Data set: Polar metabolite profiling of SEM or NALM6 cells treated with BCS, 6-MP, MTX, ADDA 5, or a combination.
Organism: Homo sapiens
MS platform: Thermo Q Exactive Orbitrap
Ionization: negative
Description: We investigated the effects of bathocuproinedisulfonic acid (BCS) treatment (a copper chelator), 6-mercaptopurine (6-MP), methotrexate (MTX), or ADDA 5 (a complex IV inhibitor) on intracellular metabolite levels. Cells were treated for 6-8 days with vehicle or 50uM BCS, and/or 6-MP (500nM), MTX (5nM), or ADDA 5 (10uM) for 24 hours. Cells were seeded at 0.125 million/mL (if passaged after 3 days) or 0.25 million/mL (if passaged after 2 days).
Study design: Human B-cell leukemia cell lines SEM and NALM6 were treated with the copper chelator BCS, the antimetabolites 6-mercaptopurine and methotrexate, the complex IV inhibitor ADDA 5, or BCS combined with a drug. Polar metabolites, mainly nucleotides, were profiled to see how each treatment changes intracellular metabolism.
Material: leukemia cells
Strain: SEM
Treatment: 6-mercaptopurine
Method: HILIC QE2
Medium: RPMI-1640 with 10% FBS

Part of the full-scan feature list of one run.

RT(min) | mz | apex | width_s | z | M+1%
8.25 | 275.002 | 3.6e5 | 23 | - | -
8.25 | 350.976 | 2.8e5 | 4 | - | -
8.25 | 375.085 | 2.6e5 | 8 | - | -
8.25 | 383.064 | 2.4e5 | 8 | - | -
8.25 | 307.067 | 2.3e5 | 16 | - | -
8.25 | 249.043 | 2.2e5 | 19 | - | -
8.25 | 275.979 | 2.2e5 | 6 | - | -
8.25 | 303.974 | 1.7e5 | 4 | - | -
8.25 | 411.090 | 1.2e5 | 13 | - | -
8.27 | 345.075 | 6.0e5 | 8 | - | -
8.27 | 71.014 | 1.2e6 | 6 | - | -
8.27 | 365.084 | 1.0e6 | 12 | 1 | 17
8.27 | 341.975 | 4.7e5 | 26 | - | -
8.27 | 293.069 | 4.5e5 | 12 | - | -
8.27 | 181.073 | 2.1e5 | 9 | - | -
8.27 | 328.013 | 1.9e5 | 9 | - | -
8.27 | 233.155 | 1.8e5 | 16 | - | -
8.27 | 322.078 | 1.7e5 | 7 | - | -
8.29 | 428.095 | 3.3e5 | 25 | 1 | 31
8.30 | 135.025 | 1.2e6 | 7 | - | -
8.30 | 105.009 | 7.0e5 | 16 | - | -
8.30 | 349.014 | 3.9e5 | 12 | - | -
8.30 | 371.029 | 3.3e5 | 12 | - | -
8.30 | 199.992 | 1.9e5 | 12 | - | -
8.30 | 87.045 | 1.4e5 | 7 | - | -
8.30 | 488.042 | 1.4e5 | 9 | - | -
8.30 | 309.082 | 1.3e5 | 5 | - | -
8.30 | 229.036 | 1.3e5 | 6 | - | -
8.32 | 339.074 | 2.2e6 | 10 | 1 | 14
8.32 | 316.991 | 2.1e6 | 11 | 1 | 12
8.32 | 211.002 | 1.9e6 | 12 | - | -
8.32 | 138.987 | 1.5e6 | 10 | - | -
8.32 | 349.039 | 1.3e6 | 16 | - | -
8.32 | 229.987 | 1.3e6 | 4 | - | -
8.32 | 338.078 | 6.0e5 | 9 | - | -
8.32 | 276.987 | 5.9e5 | 4 | - | -
8.32 | 106.997 | 4.8e5 | 16 | - | -
8.32 | 260.993 | 4.7e5 | 3 | - | -
8.32 | 295.013 | 4.5e5 | 7 | - | -
8.32 | 641.017 | 3.9e5 | 4 | - | -
8.32 | 418.995 | 3.6e5 | 10 | 1 | 13
8.32 | 515.035 | 3.0e5 | 16 | - | -
8.32 | 275.980 | 2.8e5 | 3 | - | -
8.32 | 247.027 | 2.1e5 | 16 | - | -
8.32 | 273.976 | 2.0e5 | 10 | - | -
8.32 | 353.019 | 1.9e5 | 9 | - | -
8.32 | 124.989 | 1.7e5 | 32 | - | -
8.32 | 184.962 | 1.6e5 | 9 | - | -
8.32 | 606.975 | 1.4e5 | 3 | - | -
8.32 | 272.088 | 1.4e5 | 4 | - | -
8.32 | 276.041 | 1.4e5 | 4 | - | -
8.32 | 376.089 | 1.3e5 | 25 | - | -
8.34 | 341.018 | 2.1e6 | 11 | 1 | 12
8.34 | 322.002 | 2.6e5 | 13 | - | -
8.35 | 89.024 | 2.0e6 | 13 | - | -
8.35 | 71.014 | 1.6e6 | 4 | - | -
8.35 | 313.023 | 1.3e6 | 9 | 1 | 8
8.35 | 355.052 | 8.6e5 | 23 | - | -
8.35 | 329.073 | 8.2e5 | 8 | - | -
8.35 | 323.008 | 8.2e5 | 9 | 1 | 5
8.35 | 299.062 | 5.6e5 | 10 | - | -
8.35 | 101.005 | 3.9e5 | 12 | - | -
8.35 | 343.034 | 3.8e5 | 10 | - | -
8.35 | 185.970 | 3.6e5 | 22 | - | -
8.35 | 325.058 | 2.0e5 | 10 | - | -
8.35 | 394.009 | 1.9e5 | 9 | - | -
8.35 | 369.085 | 1.8e5 | 10 | - | -
8.35 | 203.038 | 1.7e5 | 10 | - | -
8.35 | 325.024 | 1.5e5 | 9 | - | -
8.35 | 431.049 | 1.3e5 | 3 | - | -
8.35 | 373.044 | 1.3e5 | 3 | - | -
8.36 | 321.046 | 9.7e5 | 20 | - | -
8.36 | 318.083 | 3.6e5 | 16 | 1 | 34
8.36 | 351.055 | 3.0e5 | 9 | - | -
8.37 | 117.021 | 2.0e6 | 12 | - | -
8.37 | 291.083 | 1.8e6 | 16 | 1 | 11
8.37 | 262.062 | 6.8e5 | 10 | 1 | 27
8.37 | 487.040 | 5.2e5 | 9 | - | -
8.37 | 118.052 | 4.9e5 | 10 | - | -
8.37 | 459.045 | 4.4e5 | 9 | - | -
8.37 | 185.010 | 4.3e5 | 10 | - | -
8.37 | 157.013 | 2.8e5 | 6 | - | -
8.37 | 110.026 | 2.4e5 | 12 | - | -
8.37 | 338.973 | 2.4e5 | 4 | - | -
8.37 | 391.001 | 2.3e5 | 10 | - | -
8.37 | 73.029 | 2.0e5 | 15 | - | -
8.37 | 319.995 | 1.8e5 | 4 | - | -
8.37 | 354.068 | 1.7e5 | 7 | - | -
8.37 | 115.078 | 1.6e5 | 9 | - | -
8.37 | 151.052 | 1.5e5 | 6 | - | -
8.37 | 329.063 | 1.5e5 | 12 | - | -
8.37 | 342.980 | 1.5e5 | 13 | - | -
8.37 | 171.140 | 1.3e5 | 6 | - | -
8.37 | 567.050 | 1.3e5 | 7 | - | -
8.37 | 306.904 | 1.3e5 | 11 | - | -
8.39 | 163.019 | 9.4e5 | 7 | - | -
8.39 | 146.018 | 8.7e5 | 6 | - | -
8.39 | 273.073 | 6.0e5 | 12 | - | -
8.39 | 202.037 | 5.6e5 | 51 | - | -
8.39 | 664.119 | 4.0e5 | 12 | 1 | 28
8.39 | 103.008 | 3.7e5 | 10 | - | -
8.39 | 271.067 | 3.4e5 | 7 | - | -
8.39 | 322.994 | 2.9e5 | 12 | - | -
8.39 | 367.999 | 1.9e5 | 14 | - | -
8.41 | 364.991 | 1.0e6 | 3 | - | -
8.41 | 260.993 | 5.4e5 | 3 | - | -
8.41 | 276.988 | 4.9e5 | 4 | - | -
8.41 | 229.987 | 3.8e5 | 3 | - | -
8.41 | 586.993 | 2.1e5 | 6 | - | -
8.41 | 274.000 | 2.0e5 | 6 | - | -
8.41 | 290.099 | 1.6e5 | 4 | - | -
8.41 | 350.976 | 1.4e5 | 6 | - | -
8.42 | 160.993 | 2.0e6 | 13 | - | -
8.42 | 135.040 | 4.9e5 | 10 | - | -
8.42 | 165.068 | 4.7e5 | 13 | - | -
8.42 | 279.069 | 3.0e5 | 10 | - | -
8.42 | 213.982 | 2.9e5 | 15 | - | -
8.42 | 215.068 | 2.9e5 | 16 | - | -
8.42 | 135.020 | 2.8e5 | 12 | - | -
8.42 | 170.011 | 2.3e5 | 6 | - | -
8.42 | 163.036 | 2.2e5 | 6 | - | -
8.42 | 204.016 | 1.6e5 | 9 | - | -
8.42 | 122.026 | 1.4e5 | 7 | - | -
8.42 | 450.090 | 1.4e5 | 18 | - | -
8.42 | 351.094 | 1.3e5 | 7 | - | -
8.44 | 357.058 | 8.7e5 | 13 | - | -
8.44 | 189.041 | 4.7e5 | 18 | - | -
8.44 | 259.057 | 4.1e5 | 12 | - | -
8.44 | 356.110 | 3.0e5 | 22 | - | -
8.44 | 130.982 | 2.5e5 | 7 | - | -
8.44 | 461.105 | 2.5e5 | 10 | 1 | 34
8.44 | 192.989 | 1.7e5 | 6 | - | -
8.44 | 343.051 | 1.4e5 | 7 | - | -
8.47 | 281.051 | 2.2e6 | 6 | - | -
8.47 | 174.042 | 1.1e6 | 15 | - | -
8.47 | 263.041 | 6.1e5 | 13 | 1 | 12
8.47 | 156.031 | 3.4e5 | 12 | - | -
8.47 | 100.040 | 2.9e5 | 6 | - | -
8.47 | 135.058 | 2.8e5 | 9 | - | -
8.47 | 310.998 | 2.3e5 | 10 | - | -
8.47 | 352.069 | 2.1e5 | 19 | - | -
8.47 | 177.041 | 1.8e5 | 6 | - | -
8.47 | 321.083 | 1.4e5 | 4 | - | -
8.47 | 98.025 | 1.3e5 | 12 | - | -
8.49 | 88.040 | 1.9e6 | 25 | - | -
8.49 | 348.057 | 1.2e6 | 12 | 1 | 20
8.49 | 262.057 | 1.1e6 | 11 | - | -
8.49 | 200.021 | 5.8e5 | 21 | - | -
8.49 | 292.067 | 5.4e5 | 10 | - | -
8.49 | 259.985 | 5.0e5 | 4 | - | -
8.49 | 158.995 | 2.9e5 | 10 | - | -
8.49 | 337.089 | 2.7e5 | 4 | - | -
8.49 | 255.063 | 2.7e5 | 7 | - | -
8.49 | 331.029 | 2.0e5 | 7 | - | -
8.49 | 319.030 | 1.9e5 | 10 | - | -
8.49 | 497.024 | 1.9e5 | 4 | - | -
8.49 | 495.081 | 1.6e5 | 4 | - | -
8.49 | 140.037 | 1.5e5 | 6 | - | -
8.51 | 334.059 | 3.9e5 | 10 | - | -
8.51 | 347.062 | 1.8e5 | 13 | - | -
8.51 | 290.069 | 1.3e5 | 9 | - | -
8.52 | 353.054 | 1.1e6 | 12 | - | -
8.52 | 230.067 | 9.1e5 | 12 | - | -
8.52 | 286.057 | 7.0e5 | 9 | 1 | 22
8.52 | 381.048 | 6.9e5 | 9 | 1 | 14
8.52 | 323.043 | 6.1e5 | 8 | 1 | 7
8.52 | 362.054 | 5.4e5 | 7 | 1 | 23
8.52 | 405.068 | 3.2e5 | 16 | - | -
8.52 | 352.057 | 2.7e5 | 7 | - | -
8.52 | 116.984 | 2.4e5 | 12 | - | -
8.52 | 331.067 | 2.3e5 | 8 | - | -
8.52 | 285.049 | 1.8e5 | 7 | - | -
8.52 | 380.052 | 1.7e5 | 10 | - | -
8.52 | 401.084 | 1.7e5 | 4 | - | -
8.52 | 257.030 | 1.6e5 | 7 | - | -
8.52 | 322.047 | 1.6e5 | 9 | - | -
8.52 | 436.091 | 1.5e5 | 4 | - | -
8.52 | 233.030 | 1.5e5 | 4 | - | -
8.52 | 284.041 | 1.5e5 | 6 | - | -
8.52 | 403.061 | 1.4e5 | 9 | - | -
8.52 | 92.928 | 1.4e5 | 6 | - | -
8.54 | 288.041 | 1.0e6 | 6 | - | -
8.54 | 350.042 | 2.2e5 | 7 | - | -
8.54 | 449.105 | 1.9e5 | 17 | - | -
8.54 | 318.052 | 1.3e5 | 4 | - | -
8.54 | 316.068 | 1.8e6 | 12 | 1 | 20
8.54 | 145.033 | 1.4e6 | 7 | - | -
8.54 | 351.038 | 1.0e6 | 8 | 1 | 14
8.54 | 160.026 | 9.1e5 | 19 | - | -
8.54 | 316.036 | 7.0e5 | 7 | - | -
8.54 | 319.048 | 6.6e5 | 7 | - | -
8.54 | 202.974 | 5.3e5 | 16 | - | -
8.54 | 321.066 | 4.2e5 | 11 | - | -
8.54 | 152.037 | 3.1e5 | 12 | - | -
8.54 | 361.058 | 2.3e5 | 6 | - | -
8.54 | 232.047 | 2.3e5 | 13 | - | -
8.54 | 261.072 | 2.2e5 | 8 | - | -
8.54 | 407.064 | 2.2e5 | 7 | - | -
8.54 | 241.047 | 1.9e5 | 7 | - | -
8.54 | 364.070 | 1.9e5 | 6 | - | -
